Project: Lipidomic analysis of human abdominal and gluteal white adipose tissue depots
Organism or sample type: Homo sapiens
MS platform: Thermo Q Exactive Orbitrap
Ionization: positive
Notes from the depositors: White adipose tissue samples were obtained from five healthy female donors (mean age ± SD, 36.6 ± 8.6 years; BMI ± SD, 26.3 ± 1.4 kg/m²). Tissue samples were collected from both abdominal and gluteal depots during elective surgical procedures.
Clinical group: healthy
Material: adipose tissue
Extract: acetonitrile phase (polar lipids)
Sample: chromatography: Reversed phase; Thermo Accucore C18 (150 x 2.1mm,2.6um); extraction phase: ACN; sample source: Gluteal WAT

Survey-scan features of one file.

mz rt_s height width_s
598.445 222 5.8e4 86
350.327 225 5.3e5 59
464.386 225 4.4e5 8
728.450 225 3.0e5 11
733.407 225 2.6e5 16
804.606 225 2.3e5 13
344.229 225 1.1e5 425
505.355 225 7.6e4 104
334.304 225 6.2e4 13
499.808 225 5.3e4 32
477.098 227 6.6e4 89
686.498 227 5.3e4 22
499.080 227 5.0e4 54
442.126 227 4.0e4 13
734.391 230 5.9e5 13
760.580 230 3.7e5 11
471.453 230 2.7e5 11
311.256 230 1.5e5 43
697.439 230 1.3e5 11
311.295 230 8.5e4 83
804.503 230 7.1e4 59
557.446 230 4.8e4 32
357.312 233 3.8e5 11
390.313 233 2.7e5 11
412.296 233 1.5e5 11
362.867 233 1.4e5 152
373.901 233 7.0e4 104
376.270 233 4.6e4 19
716.554 236 4.8e5 11
466.427 236 3.6e5 8
510.357 236 2.0e5 13
356.910 236 1.8e5 419
356.353 236 8.8e4 88
642.472 236 5.7e4 19
362.760 236 4.8e4 30
415.212 236 4.6e4 19
304.155 236 4.5e4 22
418.317 238 3.6e5 8
270.280 238 2.5e5 13
484.437 238 2.4e5 8
384.311 238 1.1e5 13
325.273 238 8.1e4 30
464.315 241 3.2e5 11
284.870 241 1.6e5 274
584.454 241 1.3e5 16
353.342 241 8.7e4 96
469.394 241 7.0e4 139
329.361 241 5.7e4 19
369.385 244 3.7e5 13
457.351 244 1.3e5 16
435.370 244 1.3e5 40
496.405 244 7.3e4 13
537.273 246 5.4e5 8
314.342 246 4.9e5 11
286.230 246 2.7e5 13
341.353 246 2.5e5 8
733.520 246 2.1e5 13
269.227 246 2.0e5 11
650.441 246 1.1e5 19
268.200 246 4.4e4 24
550.844 246 4.1e4 19
298.348 249 4.6e5 19
711.507 249 2.9e5 13
355.369 249 7.5e4 11
494.363 249 7.3e4 29
689.494 252 4.1e5 13
734.498 252 2.9e5 11
391.343 252 2.8e5 21
428.375 252 2.6e5 13
749.400 252 2.4e5 13
322.273 252 2.2e5 8
440.315 252 2.1e5 13
341.306 252 1.8e5 40
332.280 252 4.8e4 35
667.481 254 4.7e5 13
405.278 254 1.9e5 11
518.370 254 1.0e5 21
645.468 257 5.6e5 13
385.275 257 1.4e5 144
270.316 257 1.2e5 86
370.369 257 6.3e4 24
514.878 257 5.4e4 51
358.151 257 4.2e4 24
582.209 260 5.3e5 8
376.320 260 4.2e5 8
354.337 260 3.7e5 11
326.306 260 2.6e5 11
336.327 260 2.1e5 8
385.380 260 2.0e5 13
400.182 260 1.4e5 125
368.221 260 7.1e4 99
385.211 262 1.7e5 128
342.301 262 5.8e4 81
409.235 262 4.6e4 21
423.432 265 2.7e5 11
427.390 265 2.1e5 11
802.524 265 2.0e5 11
686.498 265 4.7e4 13
256.264 268 3.5e5 16
306.243 268 5.6e4 78
385.155 270 5.3e4 56
391.342 273 3.5e5 11
282.280 273 2.0e5 27
314.306 273 1.1e5 16
546.354 276 3.1e5 13
734.497 276 3.1e5 8
434.320 276 2.1e5 11
788.508 276 1.9e5 11
641.398 276 5.6e4 48
252.218 276 5.0e4 70
513.389 278 5.9e5 14
270.280 278 2.9e5 16
1008.743 278 7.8e4 14
376.271 278 5.0e4 32
347.316 281 5.1e5 11
458.422 281 3.5e5 11
400.380 281 3.3e5 19
363.293 281 3.1e5 118
384.312 281 1.7e5 11
964.716 281 1.2e5 16
398.328 281 8.9e4 11
482.856 281 6.9e4 75
341.233 281 4.7e4 19
259.170 284 3.2e5 11
385.236 284 9.1e4 101
384.348 284 5.3e4 54
452.338 284 5.0e4 30
469.363 286 4.2e5 13
408.310 286 2.9e5 16
324.218 286 1.5e5 368
920.690 286 1.4e5 16
328.082 286 5.1e4 64
303.290 289 2.9e5 11
447.349 289 2.5e5 16
876.664 289 1.9e5 16
325.272 289 1.5e5 19
592.421 289 8.8e4 16
391.830 289 6.7e4 88
304.155 289 5.5e4 27
499.485 292 2.9e5 11
631.339 292 1.2e5 13
554.464 292 1.0e5 32
259.133 292 5.3e4 59
449.304 294 3.8e5 11
832.637 294 2.8e5 11
409.312 294 1.5e5 21
577.746 294 1.5e5 19
835.588 294 9.4e4 35
488.359 294 5.5e4 40
334.311 297 3.6e5 8
788.611 297 2.8e5 16
518.435 297 2.1e5 8
563.070 297 1.4e5 32
510.438 297 1.2e5 24
514.376 297 5.9e4 19
641.398 297 5.4e4 13
533.720 300 2.8e5 24
548.395 300 2.6e5 19
813.576 300 1.5e5 21
356.279 300 1.0e5 43
363.253 300 9.3e4 67
336.129 300 5.6e4 80
358.151 300 4.9e4 22
807.478 302 5.8e5 11
830.555 302 2.5e5 11
792.063 302 2.3e5 16
519.044 302 2.1e5 40
792.565 302 1.0e5 32
399.359 302 8.1e4 13
374.064 302 6.0e4 104
340.394 305 5.1e5 56
769.548 305 4.6e5 24
532.401 305 3.2e5 11
431.385 305 2.8e5 13
744.585 305 2.6e5 13
328.249 305 8.1e4 365
337.217 305 5.2e4 24
700.558 308 3.4e5 13
379.236 308 2.9e5 26
504.703 308 1.5e5 19
515.211 308 8.6e4 16
390.323 308 6.3e4 75
352.298 308 6.2e4 13
340.358 308 6.0e4 104
447.223 310 1.3e5 21
445.445 310 1.3e5 34
490.376 310 5.7e4 72
656.532 313 3.7e5 13
510.393 313 1.4e5 24
359.206 313 7.7e4 120
466.330 316 4.4e5 11
386.400 316 2.5e5 11
317.306 316 1.1e5 69
612.506 318 3.4e5 13
564.395 318 1.6e5 11
269.248 318 7.5e4 371
395.389 318 6.5e4 26
565.406 321 5.4e5 19
444.442 321 4.3e5 26
371.102 321 3.3e5 11
546.401 321 1.2e5 29
492.885 321 1.2e5 344
420.297 321 5.8e4 88
306.243 321 5.7e4 21
317.116 324 5.7e4 115
483.345 326 3.6e5 13
584.453 326 3.5e5 11
568.479 326 3.5e5 11
309.206 326 8.2e4 371
584.381 326 7.3e4 245
411.173 326 6.8e4 26
439.817 326 6.7e4 125
311.257 326 6.0e4 32
566.410 329 3.7e5 16
568.427 329 3.5e5 11
481.875 329 2.4e5 32
1168.853 329 1.3e5 16
778.917 329 1.3e5 11
702.865 329 6.6e4 21
401.342 332 4.6e5 11
524.453 332 4.2e5 13
567.420 332 3.2e5 11
503.888 332 3.1e5 53
1124.826 332 1.9e5 29
598.507 332 7.4e4 13
1080.800 334 2.0e5 24
413.296 334 9.5e4 40
334.876 334 7.1e4 123
450.359 337 3.0e5 48
473.325 337 1.4e5 18
773.485 337 1.2e5 77
375.348 337 9.9e4 37
346.881 337 7.9e4 131
322.186 337 7.3e4 128
279.181 337 6.2e4 131
480.427 340 4.0e5 11
1036.774 340 2.8e5 32
261.149 340 2.6e5 13
798.596 340 1.2e5 13
478.845 340 9.6e4 221
287.149 340 7.4e4 74
357.148 342 5.4e5 24
788.545 342 4.7e5 21
266.173 342 3.5e5 13
840.657 342 3.4e5 13
816.573 342 3.1e5 34
845.613 342 2.6e5 13
306.852 342 2.3e5 504
343.132 342 2.1e5 16
425.135 342 1.8e5 18
310.311 342 1.8e5 29
481.256 342 1.7e5 11
385.179 342 1.7e5 133
814.560 342 1.7e5 32
391.312 342 1.7e5 19
439.151 342 1.6e5 34
365.278 342 1.4e5 11
290.867 342 1.3e5 368
688.500 342 1.3e5 13
474.380 342 1.2e5 133
716.476 342 1.1e5 16
363.229 342 1.1e5 368
573.851 342 1.0e5 285
493.123 342 1.0e5 272
255.160 342 1.0e5 406
518.406 342 9.8e4 88
507.139 342 8.8e4 32
375.845 342 7.8e4 131
490.871 342 6.8e4 26
315.254 342 6.2e4 79
992.747 345 3.7e5 32
767.389 345 3.3e5 66
300.896 345 3.2e5 352
659.288 345 1.6e5 26
352.247 345 1.6e5 368
311.930 345 1.1e5 338
294.241 345 7.7e4 19
490.376 345 7.1e4 18
259.191 347 4.8e5 11
948.722 347 4.5e5 13
402.358 347 3.7e5 13
436.400 347 3.1e5 11
783.576 347 2.7e5 13
405.301 347 1.0e5 32
510.393 353 5.5e5 11
461.364 353 5.1e5 48
904.695 353 5.0e5 21
521.378 353 3.7e5 11
519.361 353 3.0e5 11
823.605 353 2.9e5 16
412.307 353 2.4e5 21
640.394 353 2.3e5 344
412.809 353 2.2e5 11
521.850 353 9.2e4 32
612.557 353 8.2e4 34
263.237 353 8.0e4 234
546.401 353 7.1e4 29
506.368 353 7.0e4 29
514.877 353 6.6e4 50
829.618 355 2.6e5 21
561.365 355 1.1e5 213
427.283 355 8.2e4 32
490.346 355 7.8e4 37
374.064 355 7.0e4 208
298.311 358 2.3e5 13
392.374 358 2.3e5 13
824.663 358 1.8e5 24
397.320 361 1.7e5 13
398.327 361 1.2e5 16
441.889 361 7.6e4 130
478.179 363 5.9e5 16
482.289 363 1.3e5 50
419.332 363 1.3e5 16
389.589 363 9.0e4 293
567.421 363 8.4e4 11
446.889 363 7.1e4 200
837.659 363 6.2e4 11
311.257 363 6.1e4 202
336.327 366 1.8e5 13
497.259 366 1.2e5 53
377.327 366 9.1e4 248
385.179 369 8.3e4 221
831.576 369 5.4e4 19
538.146 371 2.6e5 24
553.896 371 8.6e4 19
317.116 371 7.2e4 66
427.600 371 7.1e4 152
307.857 371 7.1e4 341
728.590 374 5.8e5 32
481.285 374 4.2e5 53
417.347 374 6.1e4 27
417.804 374 5.0e4 27
454.463 377 1.0e5 27
684.564 379 5.9e5 21
707.595 379 5.2e5 11
751.621 379 3.9e5 19
322.186 379 6.8e4 200
457.273 382 5.2e5 45
686.522 382 3.2e5 11
726.434 382 1.3e5 40
747.364 382 1.1e5 35
427.847 382 5.9e4 13
461.830 382 5.7e4 141
511.821 382 5.2e4 48
437.436 385 5.5e4 27
270.316 385 5.4e4 32
558.403 385 4.9e4 19
438.347 387 5.9e5 11
640.537 387 5.7e5 16
822.484 387 4.9e5 11
801.554 387 4.6e5 11
731.389 387 3.0e5 40
948.633 387 1.6e5 11
804.502 387 1.2e5 64
499.306 387 8.0e4 74
557.347 387 6.6e4 16
363.311 387 4.6e4 40
716.402 390 5.2e5 13
744.445 390 4.1e5 35
711.447 390 4.0e5 13
749.400 390 2.4e5 21
694.420 390 2.3e5 13
772.477 390 1.3e5 16
739.478 390 1.2e5 13
716.473 390 7.1e4 32
656.511 390 7.0e4 11
546.438 390 5.3e4 16
308.280 390 5.2e4 45
298.246 390 5.0e4 56
695.428 393 5.2e5 11
319.227 393 2.6e5 11
324.327 393 1.2e5 69
299.222 393 5.5e4 192
520.356 395 5.8e5 8
774.566 395 4.3e5 29
525.312 395 3.1e5 8
800.582 395 1.5e5 69
386.400 395 1.1e5 56
341.233 395 5.5e4 120
615.489 395 4.9e4 107
476.309 395 4.8e4 21
773.551 398 2.5e5 45
796.550 398 1.2e5 16
561.867 398 7.2e4 58
287.149 398 5.5e4 56
822.566 398 5.0e4 13
410.857 401 9.2e4 282
513.389 401 6.1e4 13
346.881 401 5.6e4 128
482.857 401 5.2e4 40
552.485 403 5.4e5 16
923.578 403 4.1e5 8
818.592 403 1.8e5 32
512.385 403 1.0e5 11
359.205 403 8.8e4 235
271.191 403 4.6e4 21
453.344 403 4.4e4 24
447.384 406 1.0e5 11
272.945 409 9.9e4 360
269.175 409 5.1e4 32
